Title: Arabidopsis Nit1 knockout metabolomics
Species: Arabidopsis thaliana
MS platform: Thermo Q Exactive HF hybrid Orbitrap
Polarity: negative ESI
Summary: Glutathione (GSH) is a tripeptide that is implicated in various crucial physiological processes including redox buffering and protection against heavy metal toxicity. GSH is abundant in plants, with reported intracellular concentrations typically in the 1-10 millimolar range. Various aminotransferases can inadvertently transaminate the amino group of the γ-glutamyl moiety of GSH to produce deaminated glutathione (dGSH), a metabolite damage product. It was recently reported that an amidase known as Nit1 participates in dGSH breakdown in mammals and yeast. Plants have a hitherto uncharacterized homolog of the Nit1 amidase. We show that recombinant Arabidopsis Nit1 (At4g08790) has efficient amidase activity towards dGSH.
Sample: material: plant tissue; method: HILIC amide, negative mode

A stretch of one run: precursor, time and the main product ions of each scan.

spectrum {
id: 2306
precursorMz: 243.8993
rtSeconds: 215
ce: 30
MZ         int
61.9870    100
197.9059   44
243.8994   44
}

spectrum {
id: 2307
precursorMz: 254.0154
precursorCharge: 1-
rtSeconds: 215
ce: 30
MZ         int
61.9870    100
}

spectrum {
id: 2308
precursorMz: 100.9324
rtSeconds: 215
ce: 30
MZ         int
53.0530    1
59.0124    2
67.0196    2
73.0282    3
74.9267    1
100.9324   100
}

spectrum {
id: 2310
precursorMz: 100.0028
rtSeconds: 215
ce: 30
MZ         int
53.7223    2
54.1289    3
66.8448    3
72.9918    100
79.7015    2
}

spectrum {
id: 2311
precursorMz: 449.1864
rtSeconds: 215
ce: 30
MZ         int
61.9870    100
}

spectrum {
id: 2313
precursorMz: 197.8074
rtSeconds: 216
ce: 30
MZ         int
61.9871    6
154.0867   3
160.8413   37
162.8383   100
197.8075   100
}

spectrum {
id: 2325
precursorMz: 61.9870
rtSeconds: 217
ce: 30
MZ         int
61.9870    100
}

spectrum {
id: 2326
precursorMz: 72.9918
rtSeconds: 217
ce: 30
MZ         int
50.0969    1
72.9918    100
}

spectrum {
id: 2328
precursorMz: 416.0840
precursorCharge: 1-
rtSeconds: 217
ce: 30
MZ         int
61.9870    100
}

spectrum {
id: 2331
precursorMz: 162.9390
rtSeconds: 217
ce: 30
MZ         int
59.0125    8
61.9870    100
116.9199   2
}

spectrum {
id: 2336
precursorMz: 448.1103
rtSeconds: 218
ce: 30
MZ         int
61.9870    100
}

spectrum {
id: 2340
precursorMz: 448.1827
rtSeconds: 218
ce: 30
MZ         int
61.9870    100
}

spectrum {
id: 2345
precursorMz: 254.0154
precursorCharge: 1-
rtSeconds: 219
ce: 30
MZ         int
61.9870    100
}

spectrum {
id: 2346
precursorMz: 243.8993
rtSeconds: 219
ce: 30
MZ         int
61.9870    100
151.9126   2
197.9060   42
243.8995   38
}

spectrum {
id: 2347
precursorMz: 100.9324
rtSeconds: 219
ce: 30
MZ         int
73.0281    5
83.0129    1
100.9324   100
}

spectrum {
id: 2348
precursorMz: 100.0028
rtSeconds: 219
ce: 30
MZ         int
59.0857    2
63.6411    2
72.9918    100
}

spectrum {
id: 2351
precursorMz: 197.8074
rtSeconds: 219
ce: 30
MZ         int
61.9871    4
154.0502   2
154.0864   5
160.8414   32
162.8383   89
197.8076   100
}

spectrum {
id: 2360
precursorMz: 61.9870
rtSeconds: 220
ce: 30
MZ         int
61.9870    100
}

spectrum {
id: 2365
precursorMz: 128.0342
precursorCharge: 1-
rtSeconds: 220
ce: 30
MZ         int
82.0286    4
128.0343   100
}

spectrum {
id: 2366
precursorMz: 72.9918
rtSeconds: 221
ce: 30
MZ         int
63.5485    1
72.9918    100
}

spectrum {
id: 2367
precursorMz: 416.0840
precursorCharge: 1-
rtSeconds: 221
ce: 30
MZ         int
61.9870    100
}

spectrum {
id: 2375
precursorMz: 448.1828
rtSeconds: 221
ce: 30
MZ         int
61.9870    100
}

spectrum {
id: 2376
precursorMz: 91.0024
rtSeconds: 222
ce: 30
MZ         int
60.9576    88
60.9689    76
77.9333    100
}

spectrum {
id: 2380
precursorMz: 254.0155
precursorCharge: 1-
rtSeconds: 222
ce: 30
MZ         int
61.9870    100
}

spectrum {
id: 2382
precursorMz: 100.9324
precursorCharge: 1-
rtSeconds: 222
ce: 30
MZ         int
59.0126    2
72.0990    1
73.0280    2
89.9074    1
100.9324   100
}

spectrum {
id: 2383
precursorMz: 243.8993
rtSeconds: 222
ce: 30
MZ         int
61.9870    100
99.9244    3
197.9059   44
243.8995   45
}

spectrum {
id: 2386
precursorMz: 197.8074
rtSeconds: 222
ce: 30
MZ         int
61.9869    3
154.0865   2
160.8414   33
162.8383   90
197.8075   100
}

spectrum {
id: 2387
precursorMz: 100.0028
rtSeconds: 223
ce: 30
MZ         int
70.2269    2
72.9918    100
}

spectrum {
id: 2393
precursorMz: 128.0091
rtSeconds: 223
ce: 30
MZ         int
82.0287    39
84.0440    13
128.0106   100
}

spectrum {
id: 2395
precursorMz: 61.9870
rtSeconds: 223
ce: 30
MZ         int
61.9870    100
}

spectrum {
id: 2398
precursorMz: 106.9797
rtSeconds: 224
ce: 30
MZ         int
79.9561    36
80.9640    8
106.9797   100
}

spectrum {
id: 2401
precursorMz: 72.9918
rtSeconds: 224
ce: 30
MZ         int
66.1977    1
72.9918    100
}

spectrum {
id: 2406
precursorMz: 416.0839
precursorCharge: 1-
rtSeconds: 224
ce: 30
MZ         int
61.9870    100
}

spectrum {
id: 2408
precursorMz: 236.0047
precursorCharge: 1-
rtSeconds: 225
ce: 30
MZ         int
61.9870    100
99.0078    3
142.9976   4
173.0087   4
}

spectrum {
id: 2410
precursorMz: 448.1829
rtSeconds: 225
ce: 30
MZ         int
61.9870    100
213.3690   2
}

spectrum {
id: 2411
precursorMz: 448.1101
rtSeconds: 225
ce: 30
MZ         int
61.9870    100
}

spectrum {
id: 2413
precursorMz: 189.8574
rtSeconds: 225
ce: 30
MZ         int
61.9871    17
117.9143   4
143.8643   100
161.8750   43
189.8575   15
}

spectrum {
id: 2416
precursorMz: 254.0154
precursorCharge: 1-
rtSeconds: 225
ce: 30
MZ         int
61.9870    100
}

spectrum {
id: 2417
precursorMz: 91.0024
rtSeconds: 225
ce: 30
MZ         int
67.0838    89
70.4395    86
72.7436    100
}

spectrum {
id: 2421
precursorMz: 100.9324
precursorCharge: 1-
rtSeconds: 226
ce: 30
MZ         int
56.9231    1
73.0283    3
100.9324   100
}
